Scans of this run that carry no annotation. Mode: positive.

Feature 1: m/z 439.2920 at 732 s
114.0891 = 9
133.0965 = 7
147.1194 = 6
156.9919 = 7
163.0662 = 8
191.1090 = 10
199.1592 = 20
233.1541 = 6
239.0283 = 17
245.2291 = 10
250.1338 = 8
271.2053 = 7
277.0901 = 7
289.0676 = 15
297.2600 = 8
340.1262 = 7
347.3035 = 7
353.3302 = 14
357.1420 = 6
357.8312 = 11
381.3178 = 10
398.2564 = 36
399.2719 = 100
399.3079 = 9

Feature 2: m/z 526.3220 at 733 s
133.0842 = 100
141.1661 = 22
146.0913 = 28
177.1111 = 54
215.1388 = 22
239.1432 = 22
261.0563 = 23
290.1487 = 22
327.2082 = 24
327.2237 = 55
357.2567 = 53
361.2604 = 31
373.2182 = 21
404.2056 = 26
405.2265 = 41
410.1992 = 21
449.3492 = 21
451.3217 = 22
452.8047 = 96
462.3249 = 22
468.2017 = 60
479.2716 = 23
485.3193 = 32
485.3741 = 25
496.3236 = 31
496.3421 = 22
523.2774 = 24
526.3275 = 62

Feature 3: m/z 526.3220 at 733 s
89.0607 = 48
89.0674 = 47
102.0680 = 25
106.0408 = 28
107.0828 = 20
131.0759 = 78
133.0878 = 100
143.0861 = 17
160.0795 = 24
168.0402 = 17
177.1162 = 41
195.1232 = 18
213.1442 = 17
222.1943 = 24
226.2035 = 20
257.1850 = 22
274.1129 = 19
280.2030 = 19
290.1384 = 42
299.1439 = 26
322.8760 = 20
324.1701 = 29
327.1989 = 18
450.3152 = 20
468.6666 = 20
485.3612 = 22
494.3696 = 22
496.8342 = 34

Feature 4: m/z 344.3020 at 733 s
81.0748 = 8
88.0191 = 6
98.0764 = 7
107.0834 = 6
148.0344 = 8
150.1278 = 6
167.0490 = 6
187.0621 = 6
203.0656 = 6
229.1660 = 9
236.0371 = 6
238.2047 = 7
258.9273 = 7
276.1757 = 6
284.2386 = 8
298.6916 = 6
299.2621 = 8
304.2404 = 8
313.0997 = 6
344.2986 = 100

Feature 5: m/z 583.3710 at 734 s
360.7093 = 100
526.3235 = 82

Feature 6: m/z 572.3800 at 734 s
117.0933 = 16
117.1001 = 17
131.0512 = 15
131.0762 = 19
164.0836 = 14
199.1458 = 17
236.1442 = 34
261.0997 = 25
281.1656 = 28
291.1644 = 31
294.9681 = 15
303.0432 = 21
311.1779 = 15
319.0955 = 15
320.2283 = 17
335.2067 = 15
337.2951 = 23
363.2794 = 34
369.1740 = 28
390.2577 = 25
395.2697 = 30
427.0328 = 17
464.2023 = 19
505.2326 = 32
519.3588 = 21
531.2800 = 20
543.3327 = 36
572.3839 = 100

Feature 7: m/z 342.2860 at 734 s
69.0699 = 22
107.0538 = 39
131.0785 = 25
145.0290 = 22
145.0709 = 22
160.1154 = 29
162.0899 = 28
173.0812 = 34
184.1166 = 62
204.1425 = 36
214.0782 = 25
214.1636 = 26
219.1540 = 51
222.1645 = 28
237.1221 = 88
256.2099 = 63
268.2299 = 100
272.1495 = 42
283.2376 = 24
299.2246 = 34
300.1615 = 28
301.0810 = 27
301.1707 = 27
302.0927 = 52
308.1953 = 27
314.3318 = 31
314.3455 = 29
315.3419 = 36

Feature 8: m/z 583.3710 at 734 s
133.0819 = 54
140.0668 = 44
179.1889 = 60
189.0536 = 81
260.1527 = 41
359.2201 = 73
385.1186 = 38
540.8712 = 100

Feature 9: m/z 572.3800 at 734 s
99.0818 = 72
121.1043 = 74
159.0383 = 39
175.1343 = 100
255.1560 = 41
259.1708 = 38
282.2832 = 41
295.1968 = 64
301.1458 = 43
329.8486 = 61
396.7354 = 36
409.3119 = 36
416.4518 = 38
424.1571 = 38
425.0428 = 66
427.2469 = 39
437.7807 = 34
447.2819 = 95
461.9106 = 54
463.3018 = 41
493.2909 = 48
499.3939 = 49
505.3303 = 59
505.4590 = 39
522.9653 = 41
531.5087 = 41
544.3671 = 70
544.3876 = 38

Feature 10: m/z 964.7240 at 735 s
115.0780 = 3
117.0881 = 3
133.0878 = 3
138.0827 = 3
157.0833 = 3
177.1241 = 4
221.1378 = 7
321.2001 = 2
337.2197 = 2
357.3351 = 2
393.2601 = 2
467.6825 = 2
563.2487 = 3
587.0252 = 2
599.0069 = 2
644.7748 = 3
665.5149 = 3
674.4492 = 2
703.4714 = 2
720.9437 = 2
747.4290 = 2
828.2750 = 2
851.8672 = 2
891.4431 = 2
904.3380 = 2
947.6822 = 6
948.7076 = 3
964.7225 = 100

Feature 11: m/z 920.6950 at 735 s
87.0462 = 2
117.0942 = 5
131.0703 = 14
133.0862 = 5
134.0929 = 3
160.0815 = 3
177.1091 = 6
221.1413 = 2
225.2604 = 6
265.1703 = 2
309.1868 = 2
313.3059 = 3
314.3157 = 4
319.1579 = 3
358.3559 = 2
529.3344 = 3
558.8092 = 4
615.5336 = 3
615.6041 = 3
621.5056 = 5
623.2036 = 3
759.8441 = 3
829.5681 = 3
853.6002 = 4
857.3806 = 2
903.6774 = 20
904.6609 = 4
920.6851 = 100

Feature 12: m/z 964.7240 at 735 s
89.0604 = 5
131.0684 = 2
161.0750 = 2
221.1410 = 2
303.1917 = 2
313.3022 = 4
313.3175 = 2
354.2348 = 6
357.3481 = 4
358.3370 = 2
383.3419 = 2
395.2379 = 2
441.2785 = 2
446.1877 = 3
526.7183 = 2
561.7302 = 2
639.7911 = 2
780.3553 = 2
812.6285 = 2
815.4545 = 2
829.4231 = 2
870.4375 = 2
946.8396 = 2
947.6908 = 7
947.7251 = 5
948.6956 = 5
948.7245 = 3
964.7174 = 100

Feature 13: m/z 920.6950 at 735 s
89.0601 = 3
117.0912 = 2
118.1013 = 2
133.0831 = 3
133.0891 = 3
175.0972 = 2
177.1130 = 7
256.0973 = 1
265.1769 = 4
275.1009 = 1
309.1973 = 2
310.2056 = 1
313.3059 = 4
330.1703 = 1
333.0808 = 2
543.2240 = 1
574.0074 = 1
707.1632 = 1
726.5637 = 1
806.8507 = 1
847.4888 = 2
890.4508 = 2
892.5544 = 1
902.4404 = 2
903.6696 = 15
904.6550 = 10
910.3296 = 1
920.6890 = 100

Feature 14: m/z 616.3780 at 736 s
101.0953 = 31
112.9744 = 32
134.0950 = 47
160.0004 = 31
161.0752 = 42
174.0350 = 32
211.1030 = 37
217.1516 = 29
258.1016 = 29
262.0277 = 42
275.1194 = 37
301.1069 = 31
334.1197 = 79
382.2015 = 53
395.3086 = 40
397.9399 = 42
418.1060 = 39
423.1420 = 34
423.8553 = 100
429.1552 = 35
438.2376 = 37
451.2839 = 100
458.1457 = 32
482.2270 = 60
489.4267 = 32
561.3019 = 44
572.3305 = 48
583.3867 = 35

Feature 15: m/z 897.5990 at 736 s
103.0744 = 3
172.1096 = 1
175.1422 = 3
233.1676 = 2
343.1105 = 2
399.1982 = 2
479.2136 = 3
609.9631 = 2
612.3419 = 3
615.3201 = 2
623.3909 = 2
677.3481 = 2
679.2795 = 2
696.7955 = 2
697.3376 = 2
704.3049 = 2
705.2073 = 2
708.2712 = 2
709.9062 = 2
712.9142 = 2
737.4072 = 2
750.8304 = 2
765.5464 = 3
804.3170 = 2
867.3257 = 2
867.3636 = 2
868.3036 = 2
897.6025 = 100

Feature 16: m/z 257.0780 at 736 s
91.1178 = 20
109.1031 = 27
127.0782 = 20
138.9840 = 18
144.0877 = 16
148.0788 = 16
155.0602 = 17
155.0680 = 36
159.1114 = 19
183.0536 = 17
183.0614 = 22
184.0554 = 21
198.9776 = 21
203.0883 = 18
209.1269 = 16
211.0445 = 21
211.0537 = 100
211.1080 = 19
212.1045 = 21
229.0815 = 16
230.0942 = 19
231.0955 = 20
239.1065 = 17
241.0949 = 18
255.0922 = 47
255.1040 = 54

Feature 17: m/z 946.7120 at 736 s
101.0978 = 5
124.0799 = 6
157.1243 = 35
175.1335 = 8
175.1422 = 5
187.1331 = 5
215.1661 = 10
222.1517 = 4
274.2131 = 6
288.1280 = 5
417.2313 = 4
448.1634 = 6
548.2382 = 7
606.2058 = 7
620.2369 = 6
620.4749 = 5
639.6363 = 4
689.7219 = 5
755.3483 = 8
755.4097 = 5
757.8203 = 8
854.3761 = 4
865.2517 = 5
886.4258 = 5
906.2949 = 5
913.1188 = 5
929.6696 = 11
946.7159 = 100

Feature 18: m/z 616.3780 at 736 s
94.0771 = 23
101.0624 = 15
113.0842 = 20
121.0915 = 20
129.1060 = 28
160.0798 = 12
272.7113 = 37
287.1259 = 15
300.2030 = 41
338.1799 = 32
380.1999 = 14
413.0351 = 18
414.2784 = 14
417.2491 = 26
474.4105 = 24
508.2446 = 17
513.7997 = 15
516.2141 = 15
544.3935 = 14
573.3874 = 21
576.3232 = 13
585.2469 = 18
596.3576 = 15
598.3832 = 14
604.4287 = 24
605.7498 = 16
612.2852 = 13
616.3771 = 100

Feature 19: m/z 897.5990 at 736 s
271.2710 = 2
279.1832 = 2
384.1592 = 3
392.1368 = 2
452.3083 = 3
494.1255 = 3
528.1494 = 2
565.4496 = 2
571.9464 = 3
597.1426 = 2
619.2641 = 2
636.7893 = 7
644.2314 = 2
665.4330 = 2
711.1738 = 2
711.4213 = 2
727.2693 = 2
733.1782 = 2
738.9565 = 2
747.4559 = 2
748.9083 = 2
810.5646 = 2
821.3529 = 3
837.3159 = 2
867.3369 = 2
867.3641 = 4
880.4004 = 2
897.6096 = 100

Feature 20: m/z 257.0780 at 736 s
58.0768 = 36
81.0722 = 19
93.0730 = 18
128.0500 = 22
131.0871 = 18
139.1143 = 25
154.0699 = 26
156.0397 = 19
183.0549 = 20
187.1143 = 21
195.0527 = 21
196.0827 = 19
202.0668 = 21
211.0465 = 19
211.0554 = 100
211.1308 = 21
212.9243 = 27
215.1736 = 54
216.0609 = 22
216.0896 = 18
216.1254 = 43
217.0625 = 26
227.1362 = 47
228.0835 = 36
230.0942 = 45
240.0851 = 19
243.0966 = 19
255.0920 = 19

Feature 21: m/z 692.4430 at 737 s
118.0644 = 48
129.0939 = 40
193.1332 = 60
229.1526 = 72
244.1601 = 42
283.8556 = 80
309.2792 = 48
335.2019 = 42
336.1861 = 78
338.1375 = 42
347.1745 = 40
358.2268 = 42
385.2612 = 46
387.2208 = 66
397.2679 = 44
425.2264 = 54
425.2589 = 100
437.2975 = 64
455.4118 = 58
463.7531 = 84
493.5361 = 48
513.1895 = 50
528.9348 = 74
532.8740 = 88
589.1445 = 44
615.1795 = 58
652.3746 = 48
676.3838 = 42

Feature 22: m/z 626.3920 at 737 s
89.0529 = 39
107.9660 = 34
117.0564 = 28
124.0799 = 42
175.1350 = 100
216.0545 = 32
253.0222 = 30
254.2137 = 31
257.1068 = 79
295.2169 = 42
297.9942 = 31
307.1530 = 65
385.1408 = 66
398.2813 = 32
431.1069 = 34
432.2646 = 32
456.0606 = 28
471.4388 = 28
472.1103 = 30
484.1805 = 53
498.3589 = 30
555.0635 = 34
578.3939 = 34
581.1702 = 34
596.2299 = 30
615.5889 = 31
618.9218 = 37
622.1065 = 30

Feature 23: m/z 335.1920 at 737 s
67.0512 = 56
95.0919 = 76
107.0834 = 46
121.0669 = 98
135.0247 = 54
137.0431 = 46
137.0656 = 100
151.1461 = 46
159.0746 = 68
160.0822 = 85
160.1117 = 51
163.0610 = 59
173.0636 = 95
184.1195 = 80
187.1647 = 46
215.1588 = 76
221.1135 = 49
223.1455 = 68
237.1711 = 46
252.0940 = 54
253.7999 = 98
266.1497 = 46
278.1313 = 54
293.2154 = 49
294.3296 = 61
307.0938 = 56
317.2020 = 49
328.9655 = 63

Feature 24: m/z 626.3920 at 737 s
87.0520 = 88
101.0580 = 37
121.0658 = 63
145.1042 = 41
193.1338 = 42
261.2161 = 36
320.1037 = 44
353.0358 = 37
365.0256 = 97
391.1505 = 39
428.3273 = 34
451.0819 = 41
464.0968 = 34
466.2523 = 34
471.2332 = 36
497.1940 = 42
525.2444 = 41
525.8753 = 41
529.3265 = 37
553.3654 = 100
574.2835 = 44
580.2779 = 44
580.3057 = 39
590.3754 = 37
590.5809 = 44
608.3859 = 37
609.3805 = 61
623.8663 = 37

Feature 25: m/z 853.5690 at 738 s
319.1510 = 2
324.2647 = 2
402.1790 = 2
405.2081 = 6
440.1898 = 2
455.3756 = 2
477.8651 = 2
503.6959 = 2
529.3583 = 4
547.0081 = 2
559.7827 = 2
579.0518 = 2
601.2234 = 3
611.4031 = 2
614.3986 = 2
618.7532 = 2
693.2262 = 2
693.2451 = 2
695.4730 = 3
719.6806 = 2
742.9864 = 4
745.2791 = 6
778.3142 = 2
789.4620 = 2
793.2097 = 3
795.3073 = 2
823.4355 = 2
853.5643 = 100

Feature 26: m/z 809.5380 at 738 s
100.1201 = 2
160.0696 = 5
176.1358 = 1
196.8731 = 2
286.1051 = 1
296.1908 = 2
298.0979 = 1
309.1021 = 2
398.1685 = 2
427.1328 = 1
443.1455 = 2
463.3805 = 4
562.3761 = 2
591.2227 = 3
650.3564 = 1
654.2086 = 2
656.2548 = 4
657.2307 = 1
663.3365 = 2
671.2580 = 1
686.2573 = 2
687.2754 = 1
717.3130 = 2
738.7454 = 2
776.0673 = 2
779.8888 = 2
793.0662 = 2
809.5444 = 100

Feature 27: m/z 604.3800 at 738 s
107.0465 = 41
112.8947 = 37
123.0774 = 44
160.0755 = 37
173.1378 = 61
221.2060 = 63
251.1298 = 44
253.1970 = 44
288.1963 = 50
296.2379 = 43
313.1080 = 39
339.1648 = 100
353.2351 = 94
354.2402 = 74
355.3017 = 61
372.1492 = 81
388.1499 = 43
416.0820 = 41
435.2306 = 44
487.3513 = 44
544.3375 = 44
559.4060 = 44
560.2497 = 43
575.2759 = 46
575.3334 = 76
576.4148 = 80
587.5620 = 39
591.0208 = 50

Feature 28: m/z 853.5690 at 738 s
102.0914 = 3
139.0817 = 3
160.0723 = 8
187.0515 = 4
230.0751 = 4
230.0881 = 3
284.1166 = 5
394.1284 = 4
403.2525 = 3
456.9114 = 5
522.2026 = 4
566.4016 = 3
589.3303 = 4
604.1994 = 3
643.2536 = 4
649.3535 = 3
650.2183 = 4
656.3447 = 3
663.2940 = 6
673.8783 = 5
705.3233 = 3
773.3113 = 3
791.3041 = 5
793.5728 = 3
796.3707 = 8
796.5668 = 3
837.5665 = 3
853.5671 = 100

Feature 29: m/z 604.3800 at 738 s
139.1077 = 29
160.0739 = 45
177.1126 = 34
195.1254 = 30
201.1314 = 27
215.1632 = 26
225.1646 = 23
248.2146 = 23
250.0520 = 26
289.9242 = 27
312.2010 = 24
358.2058 = 27
389.2350 = 26
389.2623 = 29
446.2965 = 28
475.2332 = 26
522.9573 = 28
523.9432 = 50
531.4143 = 32
543.2389 = 99
546.1525 = 30
546.4436 = 27
559.0193 = 51
563.3022 = 66
569.4109 = 26
579.8266 = 57
584.3986 = 100
592.9301 = 24

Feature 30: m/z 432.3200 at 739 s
120.0801 = 100
120.0872 = 34
121.0834 = 6
121.0922 = 8
131.0500 = 5
165.1613 = 4
166.0862 = 47
167.0867 = 6
173.0997 = 10
179.0403 = 8
181.0555 = 4
189.0517 = 10
247.0623 = 8
261.2014 = 7
286.1691 = 7
302.2137 = 5
326.9690 = 9
371.1378 = 5
385.1881 = 6
388.2766 = 8
391.2107 = 6
391.3204 = 8
392.1630 = 5
392.3049 = 5
401.1436 = 5
414.3034 = 13
416.0991 = 5
432.3257 = 5

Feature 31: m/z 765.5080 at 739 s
160.0710 = 2
165.1257 = 3
281.1019 = 2
289.1245 = 2
311.2990 = 3
333.1698 = 2
359.1454 = 2
369.3051 = 2
442.2118 = 2
448.2883 = 2
455.1791 = 1
488.8852 = 1
489.2414 = 2
539.4409 = 2
540.2174 = 2
573.2274 = 2
599.3357 = 4
605.2316 = 3
605.3773 = 1
618.8135 = 2
655.3115 = 2
682.9048 = 2
704.3320 = 2
719.5048 = 2
734.9873 = 3
738.3910 = 2
739.4883 = 2
765.5083 = 100

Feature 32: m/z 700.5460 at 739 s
69.0743 = 11
85.1068 = 13
89.0621 = 26
97.0685 = 7
97.1069 = 10
113.1369 = 7
117.0968 = 11
123.0757 = 12
133.0846 = 100
154.9685 = 8
162.1180 = 7
177.1149 = 90
205.1481 = 8
221.1289 = 9
223.1580 = 12
265.1655 = 8
269.2853 = 8
313.3058 = 30
357.3369 = 18
397.2400 = 8
540.3210 = 13
606.8500 = 7
619.9854 = 7
670.3242 = 11
683.5253 = 63
683.5538 = 15
684.5346 = 17
684.5594 = 21

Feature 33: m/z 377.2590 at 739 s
67.0521 = 40
107.0866 = 40
109.1037 = 48
119.0935 = 55
121.1068 = 95
122.9516 = 100
133.0703 = 77
137.1339 = 55
149.1313 = 40
151.0410 = 47
165.0845 = 45
177.0765 = 70
189.1713 = 42
191.0883 = 65
191.0979 = 52
205.1014 = 65
213.0847 = 73
274.2484 = 60
274.8687 = 55
301.9127 = 50
317.2957 = 58
319.1373 = 40
327.3027 = 63
328.3195 = 40
360.2036 = 57
360.2733 = 53
360.3007 = 42
377.2575 = 43

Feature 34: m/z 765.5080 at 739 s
130.0782 = 4
216.9245 = 3
224.8669 = 4
263.2424 = 5
266.1738 = 4
274.1230 = 3
294.1830 = 3
297.0868 = 5
351.2144 = 3
384.1603 = 2
392.2975 = 4
398.1743 = 2
468.2034 = 2
469.3235 = 3
470.3515 = 4
490.6632 = 3
534.6392 = 3
549.3733 = 3
570.0237 = 3
596.2130 = 2
608.2859 = 3
657.2211 = 3
681.4491 = 3
686.2722 = 4
722.3804 = 3
743.1399 = 4
747.3973 = 3
765.5168 = 100

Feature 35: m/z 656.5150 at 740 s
89.0579 = 60
89.0666 = 34
97.1067 = 9
127.1425 = 7
133.0833 = 57
133.0914 = 56
155.1812 = 15
177.1132 = 100
225.2572 = 9
265.1736 = 19
269.2865 = 13
269.2949 = 24
313.3116 = 33
327.1978 = 14
357.3340 = 27
359.3485 = 8
401.3687 = 9
416.2616 = 13
442.1468 = 7
463.4171 = 11
486.2573 = 8
488.1405 = 8
501.3832 = 7
626.3151 = 13
639.5132 = 61
640.5082 = 28
647.4126 = 9
656.5150 = 8

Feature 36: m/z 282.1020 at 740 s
81.0723 = 50
109.1027 = 46
116.1081 = 22
121.0675 = 28
131.1260 = 24
134.0951 = 32
134.1011 = 35
143.1160 = 35
167.0555 = 22
168.0818 = 21
183.1110 = 44
186.1375 = 100
189.0898 = 21
196.1191 = 65
203.0443 = 24
210.1106 = 30
223.1286 = 66
225.1483 = 24
226.0758 = 26
238.1706 = 30
240.0760 = 33
241.1146 = 23
241.1324 = 22
242.2488 = 21
252.0757 = 47
252.7966 = 22
255.1142 = 27
266.0980 = 26

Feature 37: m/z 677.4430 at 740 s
160.0775 = 48
171.0680 = 33
173.1662 = 29
213.1042 = 32
240.1294 = 27
301.0821 = 29
368.0359 = 100
377.2122 = 30
379.2461 = 47
397.2147 = 34
404.1694 = 25
409.2115 = 25
414.2485 = 37
422.7754 = 51
449.3183 = 30
462.2826 = 38
467.2948 = 42
477.3111 = 29
498.3086 = 30
516.2231 = 29
518.2614 = 32
551.9761 = 63
574.3607 = 27
577.8508 = 30
583.8253 = 29
601.2795 = 29
616.3598 = 59
667.3855 = 32

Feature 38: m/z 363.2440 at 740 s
116.0560 = 20
133.1017 = 17
135.1183 = 18
137.0423 = 36
143.0920 = 29
148.0382 = 19
149.0441 = 100
149.0498 = 44
151.0266 = 18
153.0371 = 43
155.0874 = 20
163.0603 = 93
163.0718 = 32
167.0515 = 32
168.0601 = 49
172.1253 = 18
177.0730 = 60
179.1052 = 34
191.0888 = 42
191.0977 = 23
192.0730 = 20
209.1867 = 17
223.0935 = 28
278.8220 = 17
328.3121 = 29
346.2653 = 18
346.2758 = 27
347.2701 = 17

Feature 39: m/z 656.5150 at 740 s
85.1021 = 22
89.0588 = 39
89.0681 = 16
90.0678 = 8
117.0883 = 12
133.0855 = 100
133.0942 = 16
134.0967 = 9
177.1032 = 15
177.1146 = 73
177.1259 = 11
178.1154 = 12
178.1250 = 6
221.1461 = 12
223.1569 = 8
265.1732 = 10
269.2872 = 8
313.3178 = 17
357.3405 = 29
358.3336 = 7
358.3580 = 9
371.2167 = 7
415.2550 = 16
511.4010 = 7
599.2816 = 9
626.3233 = 10
639.5105 = 28
640.5084 = 12

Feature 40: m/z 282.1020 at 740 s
90.1073 = 17
91.0517 = 19
93.0738 = 24
95.0889 = 18
121.0997 = 22
134.1033 = 70
135.1130 = 20
135.1221 = 51
158.0962 = 19
174.1268 = 25
204.0682 = 61
210.1333 = 18
211.1364 = 22
223.9596 = 19
225.1476 = 62
226.1536 = 18
238.1590 = 45
240.0842 = 100
240.1914 = 22
241.1193 = 22
242.1657 = 28
253.0834 = 20
253.1479 = 31
266.0981 = 30
266.1997 = 18
267.1077 = 57
268.1155 = 39
268.1973 = 24

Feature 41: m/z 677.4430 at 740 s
103.0844 = 52
109.1042 = 57
177.1093 = 37
201.1319 = 46
239.0984 = 41
245.0774 = 54
252.1572 = 41
279.0820 = 52
279.0956 = 37
283.8315 = 37
284.1303 = 65
348.0678 = 76
355.2488 = 39
398.2149 = 46
417.3318 = 48
445.2867 = 41
459.7969 = 63
518.2612 = 61
532.3497 = 46
576.9949 = 48
614.4055 = 76
616.9496 = 39
617.4970 = 50
617.7122 = 54
634.4365 = 68
647.3969 = 100
649.8827 = 56
662.5163 = 43

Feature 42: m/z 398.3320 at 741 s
86.0952 = 71
86.1008 = 73
95.0869 = 18
95.0924 = 27
111.1226 = 11
132.0962 = 72
132.1041 = 100
132.1116 = 52
157.0993 = 9
160.1186 = 12
169.1094 = 9
171.0150 = 13
215.0380 = 10
233.0966 = 9
233.2233 = 14
250.1505 = 12
255.0890 = 16
265.2047 = 10
270.1501 = 9
279.1537 = 9
279.2077 = 9
283.1384 = 9
285.2227 = 10
287.1340 = 9
298.1620 = 9
367.2370 = 11
382.2625 = 25
398.3325 = 16

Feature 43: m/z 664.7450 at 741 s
194.1622 = 7
238.2152 = 8
248.8240 = 12
278.1812 = 7
339.0592 = 9
359.2162 = 7
378.3658 = 6
390.1769 = 7
400.1168 = 7
402.1812 = 8
426.3032 = 9
431.2705 = 10
451.3149 = 8
479.1805 = 6
502.1929 = 6
503.2559 = 7
529.2167 = 7
547.3934 = 6
560.7312 = 7
570.1758 = 8
579.4308 = 6
583.3863 = 7
586.1140 = 7
624.1794 = 7
632.3560 = 11
646.4702 = 6
648.4890 = 8
664.7454 = 100

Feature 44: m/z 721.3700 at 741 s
212.9753 = 57
262.0870 = 39
288.1295 = 59
313.1603 = 36
369.3042 = 43
379.2392 = 52
420.1894 = 39
444.2196 = 50
451.2650 = 38
510.3127 = 100
531.2342 = 45
542.1838 = 57
546.9009 = 50
561.3860 = 46
605.3005 = 45
606.5992 = 38
628.2543 = 75
647.3883 = 43
662.1237 = 39
673.4595 = 48
675.4495 = 41
680.4349 = 64
685.4655 = 63
686.3531 = 41
691.3846 = 45
693.4283 = 45
693.9479 = 38
706.8942 = 50

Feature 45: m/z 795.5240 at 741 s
73.0676 = 2
118.0845 = 2
145.1314 = 4
173.1159 = 2
175.1394 = 2
211.1309 = 2
322.1157 = 2
330.1752 = 3
360.1679 = 2
438.1269 = 2
462.1157 = 3
493.8558 = 2
516.1662 = 2
544.3494 = 2
570.8618 = 3
603.2931 = 2
639.3558 = 2
667.1547 = 2
689.2809 = 2
728.4120 = 2
733.2493 = 2
736.2357 = 2
754.2642 = 2
764.4112 = 2
765.2527 = 2
769.4427 = 4
772.2706 = 2
795.5287 = 100

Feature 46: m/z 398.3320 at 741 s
86.0932 = 95
86.1011 = 88
86.1073 = 15
87.0996 = 11
95.0859 = 14
109.1050 = 7
132.1030 = 100
137.1427 = 20
140.0721 = 7
141.0589 = 7
143.0847 = 7
148.0805 = 7
159.0767 = 7
171.1269 = 14
175.1123 = 7
177.1637 = 7
199.1173 = 8
223.1457 = 16
225.1137 = 13
244.1384 = 7
245.1111 = 7
268.9984 = 7
269.1327 = 8
297.1707 = 15
323.2883 = 10
349.2893 = 7
358.2112 = 7
398.3262 = 15

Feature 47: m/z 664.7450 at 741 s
97.0668 = 32
130.0636 = 35
157.0889 = 59
177.1185 = 65
214.1053 = 100
260.2371 = 43
275.1115 = 37
281.0872 = 35
301.1449 = 49
323.2268 = 44
342.1909 = 44
344.1662 = 33
369.2726 = 40
378.1858 = 35
393.1989 = 38
428.0166 = 52
462.0370 = 52
463.2615 = 40
475.2348 = 37
520.2220 = 97
553.2465 = 35
569.2761 = 35
582.7251 = 68
609.2610 = 60
619.7679 = 57
633.3411 = 63
647.3993 = 40
650.4204 = 48

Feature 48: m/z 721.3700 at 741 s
59.0465 = 50
133.0945 = 67
198.0732 = 65
243.1883 = 85
257.1029 = 50
264.1696 = 60
339.2603 = 50
340.1674 = 60
351.1835 = 93
353.2996 = 95
370.1283 = 100
451.7950 = 75
452.6686 = 63
465.3656 = 57
519.7821 = 57
571.2721 = 98
575.3650 = 63
583.5091 = 52
596.2331 = 52
621.3413 = 52
628.8641 = 55
629.2166 = 75
637.3557 = 60
659.3626 = 93
677.0832 = 57
690.4509 = 63
713.9414 = 55
718.4755 = 52

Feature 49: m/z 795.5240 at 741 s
140.0631 = 3
160.0773 = 7
171.1001 = 5
278.6969 = 3
315.0965 = 4
348.1526 = 3
379.2580 = 3
381.2019 = 3
414.0798 = 3
429.9535 = 3
476.3144 = 6
539.1347 = 3
591.3711 = 4
604.1442 = 3
612.3945 = 3
617.9869 = 3
670.6960 = 4
694.7275 = 3
708.3574 = 5
725.3187 = 5
727.3089 = 6
736.1615 = 3
737.4898 = 3
737.5117 = 7
753.4490 = 6
768.4712 = 3
791.3749 = 3
795.5229 = 100

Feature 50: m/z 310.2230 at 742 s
72.0846 = 62
93.9065 = 40
97.1083 = 58
107.0887 = 60
114.0934 = 88
133.1102 = 92
142.1248 = 40
156.0974 = 100
156.1394 = 40
171.1111 = 50
182.1081 = 63
184.1196 = 73
198.1254 = 75
210.1291 = 78
214.0773 = 38
214.1197 = 42
220.0981 = 40
224.1387 = 42
228.1741 = 40
238.1531 = 45
248.2464 = 53
252.1755 = 83
253.1856 = 63
267.2000 = 75
268.1746 = 40
269.1679 = 40
280.2096 = 75
307.1122 = 65

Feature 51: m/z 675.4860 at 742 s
87.0053 = 51
97.0983 = 51
101.8834 = 62
161.0821 = 59
166.0872 = 54
170.1700 = 95
217.1792 = 51
233.1947 = 54
242.9738 = 82
270.1205 = 95
270.1296 = 53
282.1740 = 95
301.1037 = 77
328.0964 = 51
368.7446 = 74
397.3412 = 97
407.3579 = 54
448.3431 = 64
461.1821 = 59
564.1674 = 62
583.1979 = 62
592.4025 = 87
615.2692 = 100
629.3414 = 90
635.2275 = 64
644.3194 = 72
657.4551 = 82
671.2646 = 97

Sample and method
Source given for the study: cover crops
Preparation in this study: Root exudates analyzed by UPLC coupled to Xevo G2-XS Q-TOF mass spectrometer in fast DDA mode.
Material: root exudate
Project: CoverCrop RootExudates LCMS/MS DDA
Tags: cover crops
